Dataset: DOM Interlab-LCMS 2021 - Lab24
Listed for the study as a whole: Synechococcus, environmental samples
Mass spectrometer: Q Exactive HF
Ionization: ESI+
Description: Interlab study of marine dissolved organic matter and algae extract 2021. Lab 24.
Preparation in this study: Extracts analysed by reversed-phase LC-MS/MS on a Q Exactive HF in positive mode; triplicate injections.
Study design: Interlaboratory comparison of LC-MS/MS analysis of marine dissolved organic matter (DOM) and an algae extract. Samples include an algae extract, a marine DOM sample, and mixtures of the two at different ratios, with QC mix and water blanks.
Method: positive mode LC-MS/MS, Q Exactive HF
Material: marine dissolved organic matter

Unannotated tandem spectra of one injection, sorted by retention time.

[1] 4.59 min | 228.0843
strong (>30%): 228.0844
medium (5-30%): 168.1022 221.0007
weak (<5%): 55.9069 57.0197 88.0395 104.9920 146.9099 174.1598 204.9695 206.0450 209.9059 210.0737

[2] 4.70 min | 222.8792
strong (>30%): 149.0236 164.9207
medium (5-30%): 177.0548
weak (<5%): 103.0391 145.0498 161.0447 173.0296 209.0065

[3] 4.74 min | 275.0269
strong (>30%): 80.9479 260.1005
medium (5-30%): 82.9448 139.0154 156.9542 164.9301 167.0813 168.0663 177.0075 200.0793 201.0877 211.0716 213.0870 215.1035 217.0684 227.1031 228.0738 229.0817 239.1026 257.0102
weak (<5%): 96.9219 239.0436

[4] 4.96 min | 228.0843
strong (>30%): 228.0845
medium (5-30%): 168.1022 209.9063
weak (<5%): 73.0284 74.9816 187.0457 206.0454 210.0750 210.1123

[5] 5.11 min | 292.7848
strong (>30%): 80.9479 82.9449
medium (5-30%): 68.0756 74.0796 113.0230 150.1287 215.0891
weak (<5%): 54.9319

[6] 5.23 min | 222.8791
strong (>30%): 149.0235 164.9207
medium (5-30%): 177.0548
weak (<5%): 87.0078 103.0390 145.0497 161.0444 173.0298 204.8753 209.0064

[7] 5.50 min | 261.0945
strong (>30%): 80.9479 82.9449 261.0942
medium (5-30%): 164.9301 172.0428 187.0454 202.0951 203.0523 215.1112 246.0846 246.1099
weak (<5%): 160.0972 169.0349 175.0448 189.0600 225.0949 233.1077 243.0303 243.1338 247.9441 248.2686 252.0202

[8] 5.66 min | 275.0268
strong (>30%): 80.9479 260.1006
medium (5-30%): 82.9449 139.0156 152.0578 156.9543 167.0816 180.0659 184.0607 187.0454 198.0761 200.0794 211.0717 212.0797 213.0871 217.0687 227.1030 228.0751 229.0822 239.1039 257.0099 257.0638

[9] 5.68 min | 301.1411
strong (>30%): 301.1406
medium (5-30%): 80.9478 82.9448 165.0010
weak (<5%): 100.1216 129.0543 150.0723 176.8043

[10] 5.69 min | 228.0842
strong (>30%): 228.0845
medium (5-30%): 168.1021 209.9058 210.0742
weak (<5%): 62.0541 149.0416 168.0662 210.0270

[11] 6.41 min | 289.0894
strong (>30%): 289.0900
weak (<5%): 60.0447 80.9479 89.0409 89.9567 122.9173 123.8291 150.1505 156.0668 171.1382 187.1081 189.0325 194.0817 231.0843 257.0642 261.1459 271.0259 271.0421 271.1089 271.1280

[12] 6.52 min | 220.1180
strong (>30%): 111.0441 128.0707 170.0813 188.0919 220.1184
medium (5-30%): 60.0446 74.0601 83.0492 84.0445 85.0284 100.0759 110.0602 126.0551 129.0549 146.0815 150.0914 152.0707 167.0704 184.0973 188.1284 202.1074 205.1586
